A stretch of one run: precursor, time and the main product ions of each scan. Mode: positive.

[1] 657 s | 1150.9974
> 50 %: [1150.9938]
20–50 %: [853.7220; 877.7256]
5–20 %: [573.4854; 575.5004; 597.4858; 599.5015; 601.5188; 827.7129; 829.7252; 851.7092; 855.7380]
≤ 5 %: [261.2229; 545.4629; 547.4708; 549.4856; 551.5045; 569.4550; 571.4694; 577.5215; 603.5348; 625.5214; 833.7037; 835.7012; 859.7275; 879.7421; 881.7402; 1133.9746]

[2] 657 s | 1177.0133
> 50 %: [1177.0100]
20–50 %: [879.7437]
5–20 %: [575.5010; 597.4847; 599.5044; 601.5190; 855.7426; 877.7292; 903.7424; 1159.9899]
≤ 5 %: [261.2195; 287.2363; 337.2748; 547.4676; 549.4863; 573.4879; 577.5183; 595.4678; 603.5359; 623.5026; 625.5165; 827.7175; 829.7256; 853.7268; 861.7327; 875.7120; 881.7556; 905.7621]

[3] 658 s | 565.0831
> 50 %: [371.0555]
20–50 %: [195.0367]
5–20 %: [310.9994; 329.0089; 565.0838]
≤ 5 %: [116.9693; 159.0160; 161.0347; 210.9098; 252.9597; 268.9518; 295.0005; 353.0458]

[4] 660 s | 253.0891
> 50 %: [116.9692; 195.0368]
20–50 %: [59.0645]
5–20 %: [134.9795; 253.0889]
≤ 5 %: [88.9385; 114.9536; 152.9901; 177.0273]

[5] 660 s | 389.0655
> 50 %: [195.0368]
20–50 %: [116.9693]
5–20 %: [371.0551; 389.0676]
≤ 5 %: [134.9796; 152.9893; 329.0082]

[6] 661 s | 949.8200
> 50 %: [949.8125]
20–50 %: [603.5324; 605.5478; 631.5632; 633.5786]
5–20 %: [577.5181; 659.5931]
≤ 5 %: [265.2533; 267.2697; 293.2838; 339.2904; 341.3044; 492.3773; 549.4888; 575.4990; 601.6311; 604.5365; 606.5591; 607.5672; 615.4978; 616.4982; 635.5970; 661.6083; 687.6258; 773.6281; 774.6312; 898.7554; 932.8570]

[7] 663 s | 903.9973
> 50 %: [603.5343; 604.5390]
20–50 %: [602.5225; 606.5525]
5–20 %: [601.5178; 605.5508; 886.7931]
≤ 5 %: [265.2533; 576.5054; 630.5529; 868.7888; 900.9606]

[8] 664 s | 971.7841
> 50 %: [600.5077; 674.6153]
20–50 %: [599.5034; 659.5964; 661.6132; 673.6135; 685.6097; 954.8569]
5–20 %: [575.5034; 601.5186; 603.5339; 631.5668; 657.5839; 672.6016; 676.6326; 971.7839]
≤ 5 %: [263.2370; 577.5233; 602.5331; 605.5558; 629.5549; 633.5820; 671.6010; 687.6303; 713.6418; 936.8510; 941.8468; 958.8830]

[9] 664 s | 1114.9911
> 50 %: [1114.9961]
20–50 %: [841.7270]
5–20 %: [561.4890; 563.5063; 575.5037; 577.5177; 815.7111; 855.7469; 1097.9736]
≤ 5 %: [533.4547; 547.4718; 549.4898; 551.4970; 559.4706; 573.4847; 585.4883; 587.5068; 589.5188; 599.5005; 601.5182; 603.5350; 613.5190; 817.7232; 827.7131; 829.7281; 843.7491; 869.7656; 975.8345]

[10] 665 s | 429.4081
> 50 %: [165.0919]
20–50 %: [163.1124]
5–20 %: [137.0965; 149.0968; 175.1118; 177.0916; 191.1072; 201.1276; 205.1229; 219.1382; 233.1541; 303.2325; 401.3418; 411.3628]
≤ 5 %: [57.0745; 71.0886; 159.1165; 173.1324; 177.1271; 187.1115; 189.1272; 215.1433; 247.1694; 261.1850; 275.2012; 289.2166; 317.2479; 373.3102]

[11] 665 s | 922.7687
> 50 %: [606.5521; 607.5568; 620.5659; 621.5740; 622.5866; 623.5868; 649.6002]
20–50 %: [577.5192; 578.5237; 579.5257; 601.5194; 634.5832; 635.5839; 648.5981]
5–20 %: [589.4820; 592.5393; 593.5416; 594.5531; 605.5519; 615.4935; 619.5646; 623.5068; 625.5203; 647.6035; 747.6132; 905.7585; 905.8401; 922.7734]

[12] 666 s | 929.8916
> 50 %: [602.5219; 630.5543; 632.5688]
20–50 %: [600.5045; 601.5154; 603.5342; 604.5394; 614.4853; 628.5327; 629.5504; 631.5635; 878.7305; 894.7271; 911.7427; 912.8079]
5–20 %: [578.5218; 580.5319; 599.5129; 606.5454; 608.5676; 622.5936; 627.5428; 647.5814; 876.7132; 893.7060; 894.7932; 926.8348; 926.9109]

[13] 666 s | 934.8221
> 50 %: [604.5382; 605.5425; 633.5749; 634.5848; 635.5897; 636.6005; 637.6038; 661.6039]
20–50 %: [576.5071; 577.5104; 603.5338; 632.5693; 660.6005]
5–20 %: [548.4766; 549.4799; 575.5031; 606.5530; 607.5566; 631.5651; 659.5974; 688.6319; 689.6351; 917.8419; 931.9007]
≤ 5 %: [263.2376; 547.4743; 578.5229; 663.6193]

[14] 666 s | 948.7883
> 50 %: [648.5983; 649.6030; 937.8170; 948.7854]
20–50 %: [603.5311; 604.5374; 605.5394; 647.5970]
5–20 %: [579.5323; 593.5452; 601.5222; 615.4973; 620.5648; 621.5720; 632.5636; 633.5771; 646.5860; 651.5335; 661.6027; 674.6219; 675.6232; 773.6248; 897.7589; 931.8549]
≤ 5 %: [577.5134; 578.5173; 631.5643; 945.8920]

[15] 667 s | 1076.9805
> 50 %: [1076.9790]
20–50 %: [523.4714; 803.7113]
5–20 %: [547.4714; 549.4852; 551.5034; 575.5018; 577.5175; 777.6973; 831.7391; 1059.9491]
≤ 5 %: [239.2384; 495.4384; 519.4446; 521.4561; 579.5328; 603.5301; 605.5481; 775.6750; 775.7193; 859.7836; 991.8525; 999.8076; 1029.8472; 1059.8517]

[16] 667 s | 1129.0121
> 50 %: [575.5037; 855.7436; 1129.0095]
20–50 %: [601.5187; 829.7278; 831.7439]
5–20 %: [549.4879; 551.5042; 573.4878; 577.5194; 599.5020; 603.5334; 857.7573; 1111.9836]
≤ 5 %: [239.2380; 263.2375; 313.2729; 519.4766; 547.4708; 605.5475; 827.7085; 837.7344; 883.7715; 1125.4055; 1125.4548]

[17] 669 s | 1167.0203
> 50 %: [1167.0245]
20–50 %: [575.5021; 601.5180; 855.7405; 857.7563; 881.7596]
5–20 %: [573.4885; 577.5185; 599.5038; 603.5331; 613.5219; 867.7412; 869.7631; 893.7592]
≤ 5 %: [563.5042; 587.5052; 589.5272; 597.4924; 605.5460; 611.5104; 615.5385; 853.7182; 879.7479; 883.7736; 884.7755; 885.7748; 1149.9843; 1155.0381]

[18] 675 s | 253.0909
> 50 %: [116.9692; 195.0364]
20–50 %: [59.0644]
5–20 %: [134.9785; 253.0907]
≤ 5 %: [58.8879; 88.9390; 114.9529; 152.9888]

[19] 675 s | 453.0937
> 50 %: [259.0646; 453.0981]
20–50 %: [217.0163]
5–20 %: [259.0885]
≤ 5 %: [156.9546]

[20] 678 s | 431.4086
> 50 %: [195.0367; 237.0840]
20–50 %: [116.9693; 165.0910; 166.0952]
5–20 %: [164.1159; 167.0979]
≤ 5 %: [134.9793; 137.0942; 149.0970; 152.9883; 163.1125; 167.0713; 175.1105; 177.0905; 177.1211; 178.0954; 179.1026; 191.1052; 192.1092; 193.1144; 205.1236; 206.1262; 207.1293; 290.2198; 305.2371; 403.3490; 413.3695]

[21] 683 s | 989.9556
> 50 %: [603.5270; 689.6384; 690.6428; 691.6533; 692.6562]
20–50 %: [602.5240; 604.5294; 688.6339; 972.8953]
5–20 %: [601.5213; 687.6290; 986.7866]
≤ 5 %: [716.6572; 954.8851]

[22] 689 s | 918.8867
> 50 %: [619.5984; 621.6191]
20–50 %: [603.5345; 645.6176]
5–20 %: [575.5012; 604.5348; 617.5896; 647.6362; 901.8479; 901.8771; 903.7387]
≤ 5 %: [317.2091; 561.5281; 573.4833; 577.5156; 589.5557; 591.5773; 599.5021; 605.5433; 617.5172; 618.5520; 621.5692; 623.5049; 631.5723; 636.4656; 638.4807; 659.5922; 901.7375]

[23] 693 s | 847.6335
> 50 %: [847.6416]
5–20 %: [547.4717; 548.4769; 549.4872; 550.4922; 573.4866; 574.4910; 575.5052; 576.5056; 601.5185; 602.5229]
≤ 5 %: [263.2368; 551.4981; 552.5050; 565.3895; 567.4034; 577.5123; 578.5160; 604.5471; 623.4883; 662.6176; 812.7271; 830.7352; 845.0387]

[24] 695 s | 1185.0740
> 50 %: [1185.0752]
20–50 %: [603.5352; 885.7915]
5–20 %: [601.5200; 605.5507; 883.7769; 887.8072; 911.8065; 1168.0481]
≤ 5 %: [575.5040; 577.5208; 607.5643; 629.5513; 631.5672; 715.6616; 717.6763; 857.7618; 1181.3085]

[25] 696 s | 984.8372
> 50 %: [601.5202; 687.6369; 968.8675]
20–50 %: [685.6170; 966.7951; 967.8603]
5–20 %: [599.4948; 599.5152; 603.5311; 617.4147; 673.5460; 685.5851; 689.6403; 790.6150; 822.6176; 823.6393; 881.6407; 899.7113; 902.7318; 912.7313; 921.7215; 966.7153; 966.7540; 967.7155; 967.7857; 967.8923; 968.9078]

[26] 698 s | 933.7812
> 50 %: [933.7874]
5–20 %: [604.5374; 898.7578]
≤ 5 %: [599.5001; 600.5062; 601.5208; 602.5212; 603.5350; 605.5496; 606.5499; 613.4861; 615.4958; 616.5018; 618.5182; 631.5610; 632.5724; 633.5807; 634.5830; 636.6013; 636.6378; 798.6668; 845.6296; 848.6433; 851.7092; 880.7492; 882.7655; 915.7031; 915.7853]

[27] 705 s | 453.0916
> 50 %: [259.0656]
20–50 %: [217.0180]
5–20 %: [453.0921]
≤ 5 %: [156.9561]

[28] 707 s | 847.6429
> 50 %: [847.6434]
20–50 %: [548.4763; 549.4885; 550.4908; 574.4921; 576.5071; 602.5220]
5–20 %: [547.4730; 573.4893; 575.5027; 601.5189; 662.6222; 830.7332]
≤ 5 %: [135.1174; 263.2376; 551.5033; 552.5111; 567.4265; 591.4918; 787.6823; 812.7386; 845.0674]

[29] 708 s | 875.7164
> 50 %: [575.5038; 576.5085; 578.5232; 602.5240]
20–50 %: [577.5198; 601.5197]
5–20 %: [604.5400; 858.7625; 875.7042]
≤ 5 %: [263.2377; 264.2416; 265.2527; 313.2758; 551.5028; 574.4924; 600.5001; 603.5352; 690.6505; 840.7579; 873.0113]

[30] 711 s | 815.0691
> 50 %: [427.0134; 603.0279; 621.0403; 797.0581]
20–50 %: [815.0682]
5–20 %: [445.0218]
≤ 5 %: [184.0725; 217.0206; 232.9859; 324.9078; 340.9099; 411.0479; 500.9275; 518.9264; 519.4377; 560.9906; 797.1229]

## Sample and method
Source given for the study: Homo sapiens/Rattus norvegicus
Sample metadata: method: QTOF positive mode
Data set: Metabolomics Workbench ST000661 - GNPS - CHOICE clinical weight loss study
